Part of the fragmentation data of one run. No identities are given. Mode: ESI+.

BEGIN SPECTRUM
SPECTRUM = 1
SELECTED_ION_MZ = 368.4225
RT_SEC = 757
       mz        RA
===================
   52.038        44
  111.112        45
  113.041        42
  162.999        38
  183.186        43
  184.166        44
  184.895        38
  206.157        56
  225.281        46
  242.844        44
  245.235        38
  305.093        42
  322.312        57
  324.326       160
  325.328        61
  326.323        27
  327.216        47
  368.422       999
END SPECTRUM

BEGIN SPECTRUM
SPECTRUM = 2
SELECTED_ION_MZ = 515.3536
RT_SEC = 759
       mz        RA
===================
   89.057       122
   90.977       109
  114.975       150
  121.895       113
  133.092       138
  140.973       109
  176.061       122
  184.885       134
  193.085       120
  195.104       111
  228.229       111
  256.261       122
  314.065       113
  381.848       113
  405.950       154
  470.308       111
  513.769       124
  515.355       999
END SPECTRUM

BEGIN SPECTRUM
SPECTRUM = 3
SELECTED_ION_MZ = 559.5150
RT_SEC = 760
       mz        RA
===================
  106.971       118
  134.019        94
  210.969       119
  216.923       105
  226.948       203
  242.839        92
  254.946       143
  255.055       100
  286.960        96
  294.747        94
  362.932       101
  371.238       118
  388.067        96
  421.359       119
  449.546        98
  469.504       114
  502.387        92
  559.514       999
END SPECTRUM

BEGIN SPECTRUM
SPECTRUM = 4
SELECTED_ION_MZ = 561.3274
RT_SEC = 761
       mz        RA
===================
   61.984       152
  148.967       156
  155.062       185
  162.050       152
  168.103       152
  176.068       147
  177.017       147
  182.128       147
  241.163       147
  314.877       142
  396.021       176
  428.662       156
  515.326       431
  536.354       144
  544.515       152
  559.381       999
  559.515       619
  561.328       871
END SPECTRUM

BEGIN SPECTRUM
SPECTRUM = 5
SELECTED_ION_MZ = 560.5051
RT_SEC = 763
       mz        RA
===================
  158.966       261
  162.999       112
  176.064       180
  218.916       114
  222.971       114
  226.951       112
  228.860       126
  228.971       102
  236.210       110
  344.119       122
  357.154       126
  399.268       118
  402.296       124
  422.213       114
  483.700       108
  515.317       181
  545.736       154
  560.505       999
END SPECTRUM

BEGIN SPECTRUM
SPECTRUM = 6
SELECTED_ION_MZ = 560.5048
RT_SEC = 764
       mz        RA
===================
   90.978       101
  106.951        96
  112.956       101
  162.999       101
  163.997        90
  211.135       106
  218.929       112
  226.947       104
  264.271        87
  312.941        93
  333.012        92
  336.987       101
  350.272        92
  357.143        92
  469.312        95
  475.291        88
  515.328        96
  560.506       999
END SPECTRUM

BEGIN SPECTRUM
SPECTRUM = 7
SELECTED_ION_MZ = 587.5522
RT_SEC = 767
       mz        RA
===================
   90.981       132
  108.141       125
  147.994       121
  150.983       156
  158.965       202
  176.096       143
  182.897       123
  190.050       134
  191.907       136
  210.051       125
  226.958       172
  226.987       178
  254.977       139
  274.935       189
  306.105       123
  451.224       132
  585.372       150
  587.554       999
END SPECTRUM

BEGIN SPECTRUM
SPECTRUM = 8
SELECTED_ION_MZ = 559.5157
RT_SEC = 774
       mz        RA
===================
  134.018       193
  158.964       418
  162.997       203
  184.988       214
  201.083       207
  216.923       728
  216.943       225
  217.058       250
  226.946       378
  266.988       196
  284.814       193
  310.837       264
  357.266       196
  466.798       210
  515.338       203
  516.324       346
  557.411       300
  559.516       999
END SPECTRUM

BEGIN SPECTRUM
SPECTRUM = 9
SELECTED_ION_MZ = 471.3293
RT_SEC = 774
       mz        RA
===================
   82.947       157
   90.977       117
  132.992       115
  162.997       155
  175.952       124
  177.011       113
  208.930       120
  224.987       109
  238.126       117
  239.096       109
  252.875       117
  272.958       133
  335.005       109
  343.223       126
  345.661       106
  385.209       106
  404.995       106
  471.328       999
END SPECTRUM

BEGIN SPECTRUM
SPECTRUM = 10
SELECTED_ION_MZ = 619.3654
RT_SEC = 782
       mz        RA
===================
  186.973       170
  195.066       154
  208.982       136
  216.983       144
  219.000       149
  234.947       136
  247.029       152
  261.010       136
  289.058       154
  331.116       146
  415.022       170
  421.152       280
  475.302       139
  485.375       178
  561.365       149
  573.344       154
  617.424       324
  619.367       999
END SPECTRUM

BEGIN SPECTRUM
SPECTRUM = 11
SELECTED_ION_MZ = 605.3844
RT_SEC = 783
       mz        RA
===================
   88.046       130
  278.836       173
  299.304       120
  313.007       108
  431.255       159
  456.078       108
  535.283       108
  537.396       999
  537.511       130
  538.396       495
  539.404       199
  549.808       115
  559.348       151
  559.484       118
  601.919       154
  603.290       214
  603.406       651
  603.729       173
END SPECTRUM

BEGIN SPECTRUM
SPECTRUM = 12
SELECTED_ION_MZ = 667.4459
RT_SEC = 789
       mz        RA
===================
  117.089       175
  143.858       210
  148.982       156
  154.056       154
  158.966       166
  226.952       999
  243.944       156
  258.170       158
  362.920       234
  363.945       183
  394.880       156
  411.943       212
  419.986       173
  422.753       156
  430.921       261
  460.854       161
  665.603       151
  665.726       158
END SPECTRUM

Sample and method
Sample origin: Mus musculus
MS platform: maXis
Preparation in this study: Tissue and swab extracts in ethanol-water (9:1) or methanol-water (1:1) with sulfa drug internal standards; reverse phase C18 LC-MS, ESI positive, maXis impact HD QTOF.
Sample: method: extraction ethanol-water (9:1); C18 positive ESI; sex: female; genotype: specific pathogen free; health: healthy; extract: ethanol-water (9:1)
Project: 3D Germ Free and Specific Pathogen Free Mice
